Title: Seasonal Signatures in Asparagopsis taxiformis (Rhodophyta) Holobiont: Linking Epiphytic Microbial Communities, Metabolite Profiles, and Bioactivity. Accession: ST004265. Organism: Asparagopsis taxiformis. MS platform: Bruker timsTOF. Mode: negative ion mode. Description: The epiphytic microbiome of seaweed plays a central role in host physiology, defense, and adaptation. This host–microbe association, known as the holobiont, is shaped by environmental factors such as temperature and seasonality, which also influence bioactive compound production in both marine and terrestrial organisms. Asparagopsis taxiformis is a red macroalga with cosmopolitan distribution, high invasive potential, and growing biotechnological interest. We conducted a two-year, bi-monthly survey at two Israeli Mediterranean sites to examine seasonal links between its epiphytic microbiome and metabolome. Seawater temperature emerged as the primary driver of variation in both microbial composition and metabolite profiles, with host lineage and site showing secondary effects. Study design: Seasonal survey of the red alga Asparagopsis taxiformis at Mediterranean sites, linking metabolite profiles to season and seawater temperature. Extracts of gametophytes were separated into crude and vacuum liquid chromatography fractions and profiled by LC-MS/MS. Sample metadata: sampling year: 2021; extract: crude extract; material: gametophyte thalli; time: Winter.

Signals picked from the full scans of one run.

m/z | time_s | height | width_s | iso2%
350.3065 | 530 | 4.5e3 | 14 | -
467.2319 | 530 | 4.4e3 | 66 | -
872.4902 | 530 | 2.1e3 | 15 | -
516.2878 | 530 | 1.9e3 | 45 | -
797.4606 | 530 | 1.3e3 | 12 | -
640.3024 | 530 | 1.3e3 | 13 | -
294.1793 | 530 | 1.1e3 | 16 | -
759.4346 | 531 | 2.8e3 | 7 | -
297.2436 | 531 | 2.6e3 | 105 | -
172.9580 | 531 | 1.4e3 | 38 | -
489.1899 | 531 | 1.1e3 | 18 | -
429.3390 | 533 | 3.0e3 | 8 | -
447.2376 | 535 | 2.1e3 | 69 | -
411.2576 | 535 | 1.9e3 | 46 | -
664.9517 | 535 | 1.8e3 | 10 | -
676.2731 | 535 | 1.5e3 | 32 | -
295.2258 | 536 | 4.4e3 | 7 | -
355.2121 | 536 | 4.3e3 | 7 | -
621.4041 | 536 | 4.2e3 | 7 | -
236.9162 | 536 | 4.1e3 | 37 | -
238.9121 | 536 | 2.8e3 | 51 | -
897.8114 | 536 | 2.8e3 | 9 | -
857.4971 | 536 | 2.7e3 | 28 | -
758.9099 | 536 | 2.2e3 | 12 | -
626.9776 | 536 | 1.9e3 | 10 | -
495.3184 | 536 | 1.9e3 | 13 | -
468.2336 | 536 | 1.8e3 | 55 | -
535.1775 | 536 | 1.5e3 | 39 | -
886.8204 | 536 | 1.5e3 | 12 | -
353.2161 | 538 | 1.9e3 | 7 | -
355.3222 | 538 | 1.8e3 | 7 | -
425.1852 | 538 | 1.7e3 | 41 | -
715.4271 | 540 | 4.1e3 | 9 | -
686.5028 | 540 | 3.1e3 | 7 | -
527.8188 | 540 | 1.8e3 | 9 | -
446.2415 | 544 | 4.6e3 | 62 | -
411.1694 | 544 | 3.1e3 | 31 | -
937.4123 | 546 | 1.4e3 | 15 | -
188.9051 | 548 | 4.2e3 | 9 | -
198.8398 | 548 | 2.0e3 | 28 | -
935.4166 | 548 | 2.0e3 | 15 | -
243.1965 | 548 | 1.1e3 | 7 | -
755.6388 | 550 | 3.6e3 | 9 | -
748.9256 | 550 | 3.3e3 | 9 | -
587.4531 | 550 | 2.7e3 | 7 | -
689.5221 | 550 | 2.6e3 | 7 | -
357.0718 | 550 | 2.0e3 | 7 | -
469.2866 | 551 | 4.2e3 | 48 | -
196.8429 | 551 | 2.9e3 | 24 | -
973.3399 | 551 | 1.6e3 | 8 | -
455.2706 | 555 | 3.2e3 | 41 | -
570.4191 | 555 | 2.8e3 | 8 | -
783.4797 | 555 | 2.5e3 | 27 | -
909.3761 | 555 | 2.3e3 | 15 | -
775.4671 | 555 | 1.7e3 | 8 | -
541.8344 | 555 | 1.5e3 | 9 | -
122.9696 | 559 | 4.2e3 | 52 | -
624.9637 | 559 | 3.5e3 | 11 | -
828.8905 | 559 | 3.3e3 | 13 | -
529.0776 | 559 | 3.0e3 | 9 | -
822.8579 | 559 | 2.7e3 | 8 | -
443.1223 | 559 | 2.5e3 | 8 | -
626.9616 | 559 | 2.4e3 | 17 | -
531.0755 | 559 | 1.9e3 | 8 | -
830.8898 | 559 | 1.9e3 | 11 | -
572.4350 | 561 | 4.4e3 | 13 | -
221.1545 | 561 | 1.6e3 | 98 | -
823.5210 | 561 | 1.5e3 | 15 | -
911.3884 | 563 | 1.9e3 | 15 | -
652.2873 | 566 | 2.2e3 | 8 | -
665.4388 | 566 | 1.8e3 | 8 | -
591.4622 | 566 | 1.2e3 | 15 | -
239.0600 | 570 | 3.9e3 | 6 | -
586.4514 | 570 | 2.5e3 | 8 | -
345.2827 | 570 | 1.4e3 | 36 | -
813.5722 | 570 | 1.3e3 | 13 | -
610.4513 | 572 | 3.9e3 | 8 | -
720.2944 | 572 | 3.7e3 | 11 | -
555.8503 | 572 | 1.9e3 | 17 | -
705.4729 | 572 | 1.9e3 | 21 | -
297.2796 | 574 | 4.3e3 | 24 | -
559.4033 | 574 | 4.3e3 | 7 | -
741.4686 | 574 | 1.8e3 | 11 | -
328.2851 | 574 | 1.6e3 | 11 | -
470.9688 | 576 | 2.4e3 | 7 | -
555.2666 | 580 | 3.7e3 | 77 | -
567.3904 | 580 | 3.0e3 | 22 | -
625.5594 | 581 | 2.9e3 | 11 | -
611.3839 | 581 | 1.1e3 | 11 | -
496.2821 | 583 | 4.4e3 | 17 | -
556.3012 | 583 | 4.2e3 | 17 | -
381.3735 | 583 | 2.4e3 | 37 | -
666.3028 | 583 | 2.3e3 | 17 | -
282.2806 | 583 | 1.8e3 | 8 | -
651.4958 | 585 | 4.2e3 | 9 | -
680.3176 | 585 | 3.4e3 | 22 | -
405.0368 | 585 | 3.3e3 | 21 | -
332.2968 | 585 | 3.1e3 | 22 | -
369.3009 | 585 | 2.5e3 | 8 | -
223.0283 | 585 | 2.0e3 | 8 | -
305.0034 | 585 | 1.9e3 | 9 | -
677.2811 | 585 | 1.9e3 | 11 | -
488.2573 | 587 | 4.2e3 | 9 | -
391.0209 | 587 | 3.3e3 | 21 | -
741.4499 | 587 | 1.9e3 | 30 | -
678.2763 | 587 | 1.9e3 | 11 | -
536.2953 | 587 | 1.6e3 | 13 | -
526.3127 | 587 | 1.3e3 | 13 | -
612.2718 | 589 | 3.0e3 | 9 | -
468.2504 | 589 | 1.5e3 | 7 | -
931.3587 | 589 | 1.4e3 | 7 | -
563.2489 | 589 | 1.3e3 | 11 | -
743.4856 | 591 | 4.5e3 | 9 | -
395.2433 | 591 | 3.9e3 | 7 | -
216.8329 | 591 | 3.8e3 | 104 | -
929.3574 | 591 | 3.4e3 | 11 | -
614.4809 | 591 | 3.0e3 | 19 | -
687.4108 | 591 | 2.9e3 | 7 | -
569.8663 | 591 | 1.9e3 | 13 | -
796.4043 | 595 | 4.2e3 | 7 | -
481.3020 | 595 | 2.7e3 | 114 | -
421.2808 | 595 | 1.8e3 | 120 | -
311.2962 | 595 | 1.1e3 | 15 | -
435.2965 | 596 | 1.9e3 | 109 | -
693.4718 | 598 | 3.9e3 | 13 | -
688.2657 | 598 | 1.9e3 | 23 | -
619.4215 | 600 | 2.8e3 | 8 | -
591.4624 | 602 | 2.5e3 | 45 | -
717.4589 | 602 | 1.6e3 | 8 | -
452.2942 | 604 | 4.5e3 | 114 | -
818.3074 | 604 | 2.6e3 | 36 | -
556.2683 | 604 | 1.6e3 | 70 | -
605.4776 | 604 | 1.5e3 | 40 | -
702.3036 | 606 | 3.2e3 | 36 | -
411.2570 | 606 | 1.7e3 | 55 | -
282.2804 | 606 | 1.5e3 | 19 | -
832.3233 | 608 | 3.7e3 | 36 | -
239.0602 | 608 | 2.0e3 | 11 | -
653.5114 | 610 | 4.0e3 | 11 | -
328.2854 | 610 | 3.3e3 | 9 | -
673.2948 | 610 | 2.3e3 | 17 | -
734.3089 | 610 | 2.2e3 | 8 | -
538.4473 | 611 | 3.4e3 | 9 | -
825.5722 | 611 | 3.0e3 | 19 | -
815.5432 | 611 | 2.5e3 | 17 | -
550.4471 | 611 | 2.4e3 | 13 | -
625.5045 | 611 | 2.1e3 | 36 | -
665.4894 | 613 | 1.9e3 | 117 | -
714.3039 | 613 | 1.9e3 | 11 | -
392.3117 | 615 | 3.3e3 | 75 | -
335.2955 | 615 | 2.9e3 | 8 | -
929.3468 | 615 | 2.3e3 | 9 | -
466.3103 | 615 | 1.9e3 | 45 | -
680.2768 | 615 | 1.4e3 | 60 | -
311.2957 | 617 | 3.1e3 | 8 | -
332.2929 | 617 | 2.6e3 | 36 | -
476.2757 | 617 | 2.3e3 | 15 | -
405.0367 | 617 | 2.0e3 | 19 | -
391.0206 | 617 | 1.9e3 | 13 | -
603.4661 | 617 | 1.6e3 | 13 | -
526.3117 | 617 | 1.6e3 | 62 | -
723.4543 | 619 | 4.0e3 | 109 | -
238.9122 | 619 | 3.0e3 | 62 | -
771.5144 | 619 | 2.8e3 | 15 | -
827.5518 | 619 | 2.7e3 | 8 | -
196.9100 | 619 | 2.5e3 | 42 | -
218.8309 | 619 | 2.5e3 | 167 | -
359.0150 | 619 | 2.3e3 | 13 | -
395.3893 | 619 | 2.2e3 | 42 | -
743.4648 | 619 | 2.1e3 | 65 | -
689.3147 | 619 | 1.3e3 | 9 | -
631.4605 | 621 | 3.0e3 | 15 | -
677.2812 | 621 | 1.9e3 | 34 | -
664.4897 | 623 | 4.0e3 | 115 | -
669.4066 | 623 | 1.3e3 | 21 | -
1129.1934 | 625 | 1.6e3 | 9 | -
1127.1949 | 625 | 1.6e3 | 9 | -
1151.2403 | 625 | 1.5e3 | 9 | -
236.1052 | 625 | 1.2e3 | 21 | -
404.3276 | 625 | 1.2e3 | 19 | -
688.4343 | 625 | 1.1e3 | 23 | -
381.1951 | 627 | 1.2e3 | 13 | -
689.1584 | 627 | 1.2e3 | 13 | -
770.4902 | 628 | 4.3e3 | 77 | -
847.5616 | 628 | 4.1e3 | 11 | -
813.5329 | 628 | 2.4e3 | 8 | -
739.4643 | 628 | 2.3e3 | 11 | -
214.8349 | 628 | 2.2e3 | 137 | -
837.5733 | 628 | 1.5e3 | 21 | -
689.2539 | 628 | 1.2e3 | 11 | -
947.7765 | 628 | 1.1e3 | 15 | -
489.3802 | 630 | 1.7e3 | 15 | -
689.0472 | 630 | 1.5e3 | 19 | -
410.2653 | 630 | 1.4e3 | 50 | -
226.8315 | 630 | 1.2e3 | 13 | -
607.4571 | 632 | 3.0e3 | 21 | -
367.2620 | 632 | 2.5e3 | 47 | -
672.4970 | 632 | 2.0e3 | 19 | -
866.6346 | 632 | 1.9e3 | 15 | -
788.5595 | 632 | 1.6e3 | 34 | -
747.5430 | 632 | 1.3e3 | 15 | -
851.5507 | 634 | 4.3e3 | 23 | -
726.2601 | 634 | 3.3e3 | 13 | -
837.5374 | 634 | 3.3e3 | 21 | -
345.2830 | 634 | 2.7e3 | 50 | -
801.5721 | 634 | 2.4e3 | 40 | -
808.5284 | 634 | 1.4e3 | 15 | -
777.5279 | 634 | 1.1e3 | 11 | -
791.5298 | 636 | 3.9e3 | 13 | -
621.4796 | 636 | 3.1e3 | 61 | -
671.4919 | 636 | 2.7e3 | 9 | -
688.4887 | 636 | 2.0e3 | 30 | -
769.4106 | 636 | 1.4e3 | 9 | -
688.3869 | 636 | 1.2e3 | 19 | -
688.9579 | 636 | 1.2e3 | 17 | -
411.2899 | 638 | 3.1e3 | 13 | -
653.5351 | 638 | 1.5e3 | 60 | -
523.3373 | 638 | 1.4e3 | 57 | -
211.9214 | 638 | 1.3e3 | 11 | -
282.2801 | 640 | 4.6e3 | 15 | -
805.5143 | 640 | 3.7e3 | 19 | -
991.3816 | 640 | 3.5e3 | 15 | -
967.3376 | 640 | 2.5e3 | 13 | 83
645.5129 | 640 | 2.3e3 | 90 | -
807.5243 | 640 | 2.2e3 | 25 | -
977.3663 | 640 | 2.1e3 | 13 | -
525.3104 | 642 | 3.2e3 | 118 | -
515.2815 | 642 | 3.2e3 | 64 | -
743.5313 | 642 | 2.7e3 | 11 | -
486.2729 | 642 | 2.3e3 | 66 | -
517.2813 | 642 | 1.9e3 | 64 | -
732.3302 | 642 | 1.8e3 | 15 | -
625.3985 | 642 | 1.6e3 | 43 | -
487.3650 | 642 | 1.4e3 | 32 | -
877.5066 | 644 | 4.3e3 | 8 | -
561.4376 | 644 | 4.3e3 | 57 | -
419.1514 | 644 | 4.1e3 | 79 | -
717.6093 | 644 | 3.6e3 | 76 | -
708.2500 | 644 | 3.2e3 | 13 | -
746.3454 | 644 | 2.6e3 | 23 | -
659.4916 | 644 | 2.5e3 | 13 | -
145.0327 | 644 | 1.9e3 | 56 | -
702.4251 | 644 | 1.5e3 | 20 | -
537.3947 | 645 | 3.7e3 | 68 | 41
585.3598 | 645 | 3.5e3 | 71 | -
737.4689 | 645 | 3.3e3 | 53 | -
718.5786 | 645 | 2.9e3 | 24 | -
477.3865 | 645 | 2.5e3 | 73 | -
514.3608 | 645 | 2.0e3 | 60 | -
719.1726 | 645 | 1.6e3 | 11 | -
765.5560 | 645 | 1.6e3 | 33 | -
718.7100 | 645 | 1.6e3 | 9 | -
702.4952 | 645 | 1.5e3 | 9 | -
689.3228 | 645 | 1.3e3 | 49 | -
677.2761 | 645 | 1.2e3 | 17 | -
527.4469 | 647 | 4.3e3 | 57 | -
638.2877 | 647 | 3.7e3 | 17 | -
706.5851 | 647 | 3.4e3 | 56 | -
717.5732 | 647 | 2.4e3 | 63 | -
931.4186 | 647 | 2.1e3 | 8 | -
661.5784 | 647 | 1.9e3 | 32 | -
719.1449 | 647 | 1.7e3 | 9 | -
718.8747 | 647 | 1.6e3 | 9 | -
825.5716 | 647 | 1.6e3 | 25 | -
719.8319 | 647 | 1.5e3 | 8 | -
702.3835 | 647 | 1.3e3 | 27 | -
359.2625 | 647 | 1.3e3 | 47 | -
1211.7530 | 649 | 4.0e3 | 13 | 72
719.5498 | 649 | 4.0e3 | 37 | -
299.0446 | 649 | 3.9e3 | 86 | -
755.5270 | 649 | 3.5e3 | 53 | 49
707.5797 | 649 | 2.7e3 | 48 | -
365.2184 | 649 | 2.7e3 | 76 | -
232.9249 | 649 | 2.6e3 | 16 | -
779.5136 | 649 | 2.5e3 | 23 | -
669.6044 | 649 | 1.9e3 | 51 | -
839.4956 | 649 | 1.7e3 | 35 | -
680.6190 | 649 | 1.6e3 | 34 | -
419.3016 | 649 | 1.5e3 | 42 | -
179.0379 | 649 | 1.4e3 | 14 | -
839.5430 | 649 | 1.2e3 | 22 | -
479.3050 | 651 | 3.8e3 | 65 | -
531.3726 | 651 | 2.2e3 | 97 | -
647.3056 | 651 | 2.1e3 | 50 | -
562.4405 | 651 | 2.0e3 | 57 | -
569.2829 | 651 | 1.7e3 | 54 | -
242.0758 | 651 | 1.2e3 | 25 | -
691.2855 | 653 | 3.1e3 | 48 | -
357.3193 | 653 | 2.9e3 | 46 | -
383.1747 | 653 | 2.4e3 | 94 | -
738.4715 | 653 | 2.2e3 | 55 | -
433.2633 | 653 | 1.7e3 | 80 | -
586.3620 | 653 | 1.5e3 | 57 | -
591.4307 | 653 | 1.5e3 | 63 | -
671.2974 | 653 | 1.4e3 | 21 | -
313.1130 | 653 | 1.4e3 | 32 | -
702.8240 | 653 | 1.3e3 | 20 | -
669.4080 | 653 | 1.2e3 | 9 | -
833.5236 | 655 | 3.9e3 | 11 | -
809.4798 | 655 | 2.9e3 | 11 | -
124.9913 | 655 | 2.3e3 | 64 | -
127.0014 | 655 | 2.3e3 | 66 | -
421.1489 | 655 | 2.2e3 | 76 | -
725.4422 | 655 | 2.0e3 | 11 | -
771.4983 | 655 | 1.7e3 | 13 | -
199.1703 | 655 | 1.6e3 | 72 | -
653.3573 | 655 | 1.5e3 | 27 | -
539.3264 | 657 | 4.2e3 | 51 | -
253.0932 | 657 | 3.3e3 | 65 | -
101.9337 | 657 | 3.3e3 | 57 | -
332.2873 | 657 | 2.8e3 | 55 | -
363.1848 | 657 | 2.8e3 | 116 | -
760.6201 | 657 | 2.0e3 | 77 | -
601.3550 | 657 | 1.7e3 | 41 | -
736.5288 | 657 | 1.6e3 | 55 | -
657.3338 | 657 | 1.5e3 | 46 | -
339.2001 | 657 | 1.3e3 | 17 | -
774.6350 | 657 | 1.3e3 | 30 | -
357.2467 | 657 | 1.3e3 | 59 | -
702.9928 | 657 | 1.2e3 | 22 | -
284.2606 | 658 | 4.2e3 | 17 | -
875.5909 | 658 | 3.7e3 | 10 | -
196.9095 | 658 | 2.7e3 | 27 | -
198.8399 | 658 | 2.5e3 | 52 | -
425.1854 | 658 | 2.4e3 | 79 | -
687.4120 | 658 | 2.2e3 | 13 | -
688.3711 | 658 | 1.4e3 | 6 | -
612.3848 | 658 | 1.3e3 | 22 | -
646.5162 | 658 | 1.3e3 | 34 | -
702.9646 | 658 | 1.2e3 | 20 | -
172.8431 | 660 | 3.4e3 | 53 | -
237.0985 | 660 | 3.3e3 | 80 | -
755.4945 | 660 | 3.3e3 | 6 | -
719.4679 | 660 | 2.5e3 | 25 | -
741.4791 | 660 | 2.3e3 | 6 | -
211.9216 | 660 | 2.1e3 | 21 | -
846.6381 | 660 | 2.1e3 | 53 | -
731.6262 | 660 | 2.0e3 | 45 | -
815.5871 | 660 | 1.8e3 | 22 | -
395.2427 | 660 | 1.7e3 | 12 | -
645.5758 | 660 | 1.7e3 | 44 | -
174.8411 | 660 | 1.6e3 | 40 | -
691.5229 | 660 | 1.5e3 | 54 | -
733.4365 | 660 | 1.4e3 | 30 | -
702.9352 | 660 | 1.4e3 | 10 | -
688.9187 | 660 | 1.2e3 | 8 | -
679.4488 | 662 | 3.4e3 | 55 | -
731.4371 | 662 | 2.6e3 | 55 | -
721.5469 | 662 | 1.8e3 | 60 | -
511.2599 | 662 | 1.8e3 | 125 | -
783.4259 | 662 | 1.8e3 | 16 | -
688.7971 | 662 | 1.3e3 | 9 | -
947.7748 | 662 | 1.2e3 | 17 | -
163.0967 | 662 | 1.2e3 | 7 | -
141.0170 | 663 | 4.0e3 | 28 | -
196.8427 | 663 | 3.7e3 | 46 | -
290.7758 | 663 | 2.4e3 | 39 | -
773.6327 | 663 | 2.2e3 | 51 | -
760.5110 | 663 | 2.1e3 | 27 | -
779.5746 | 663 | 1.8e3 | 42 | -
170.8453 | 663 | 1.8e3 | 47 | -
769.4123 | 663 | 1.8e3 | 18 | -
554.3621 | 663 | 1.7e3 | 48 | -
755.4278 | 663 | 1.6e3 | 24 | -
683.5503 | 663 | 1.5e3 | 24 | -
815.5472 | 663 | 1.3e3 | 6 | -
688.9445 | 663 | 1.3e3 | 23 | -
221.1545 | 663 | 1.2e3 | 16 | -
403.3248 | 664 | 4.1e3 | 103 | -
100.9261 | 664 | 3.4e3 | 12 | -
735.5262 | 664 | 2.8e3 | 73 | -
845.6364 | 664 | 2.7e3 | 51 | -
611.3826 | 664 | 2.7e3 | 67 | -
443.1414 | 664 | 2.6e3 | 70 | -
487.2685 | 664 | 2.3e3 | 75 | -
144.9648 | 664 | 2.2e3 | 275 | -
850.6399 | 664 | 1.7e3 | 19 | -
821.5411 | 664 | 1.5e3 | 10 | -
703.3100 | 664 | 1.4e3 | 18 | -
115.9206 | 666 | 3.8e3 | 49 | -
311.1174 | 666 | 2.8e3 | 97 | -
367.1619 | 666 | 2.7e3 | 97 | -
154.9475 | 666 | 2.7e3 | 46 | -
131.9444 | 666 | 2.2e3 | 39 | -
214.8352 | 666 | 1.7e3 | 20 | -
341.1741 | 666 | 1.4e3 | 16 | -
689.0156 | 666 | 1.2e3 | 17 | -
688.9609 | 666 | 1.2e3 | 10 | -
688.2675 | 667 | 4.0e3 | 7 | -
189.8741 | 667 | 3.4e3 | 49 | -
759.5085 | 667 | 3.2e3 | 29 | -
564.3446 | 667 | 3.1e3 | 6 | -
919.4449 | 667 | 2.4e3 | 7 | -
983.3949 | 667 | 2.2e3 | 15 | -
693.4500 | 667 | 1.9e3 | 28 | -
688.4838 | 667 | 1.7e3 | 13 | -
539.3917 | 667 | 1.6e3 | 14 | -
689.1518 | 667 | 1.2e3 | 14 | -
799.5551 | 667 | 1.2e3 | 25 | -
623.4527 | 669 | 4.3e3 | 10 | -
